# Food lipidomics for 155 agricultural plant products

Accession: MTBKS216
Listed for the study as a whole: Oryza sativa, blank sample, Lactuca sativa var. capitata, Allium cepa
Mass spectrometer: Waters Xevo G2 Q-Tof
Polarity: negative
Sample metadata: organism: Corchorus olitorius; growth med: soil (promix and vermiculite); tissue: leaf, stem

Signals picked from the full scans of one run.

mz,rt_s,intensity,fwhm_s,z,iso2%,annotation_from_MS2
533.458,309,1.8e3,4,1,-,
109.041,309,7.7e2,4,-,-,
609.556,310,1.9e3,4,1,-,
802.635,311,2.0e4,5,1,14,
983.537,311,1.2e3,11,1,-,
688.569,312,1.3e3,3,-,-,
883.550,312,8.0e2,7,-,-,
395.391,313,6.2e3,4,1,-,
698.595,313,1.8e3,4,1,-,
1287.928,314,6.5e3,5,1,71,
195.812,314,7.9e2,6,-,-,
981.526,315,1.3e3,9,1,-,
937.535,316,5.9e5,8,1,40,
951.549,316,1.6e4,7,1,41,
938.691,316,4.9e3,7,-,-,
938.806,316,3.2e3,7,-,-,
927.508,316,2.4e3,9,1,66,
989.503,316,1.6e3,7,1,-,
1081.414,316,1.2e3,7,1,-,
938.149,316,9.9e2,8,-,-,
936.521,316,8.5e2,8,-,-,
1037.456,316,7.7e2,8,-,-,
888.680,318,1.3e4,6,1,15,C49H94NO12-
954.529,318,7.9e3,11,1,36,
842.675,318,4.1e3,6,1,-,
878.650,318,1.8e3,9,-,-,
930.504,318,8.7e2,11,-,-,
1051.515,319,4.8e3,11,1,55,
905.672,319,2.3e3,9,1,-,
988.558,319,1.7e3,11,-,-,
1003.542,319,1.4e3,9,-,-,
987.563,319,1.4e3,10,-,-,
1022.519,319,1.2e3,9,-,-,
976.558,321,2.8e3,12,1,42,
1002.659,321,1.1e3,7,-,-,
1005.536,321,9.6e2,10,-,-,
880.647,322,1.2e3,9,-,-,
786.639,323,3.1e3,5,1,-,
804.650,324,8.0e3,5,1,-,
669.454,324,8.4e2,12,1,-,
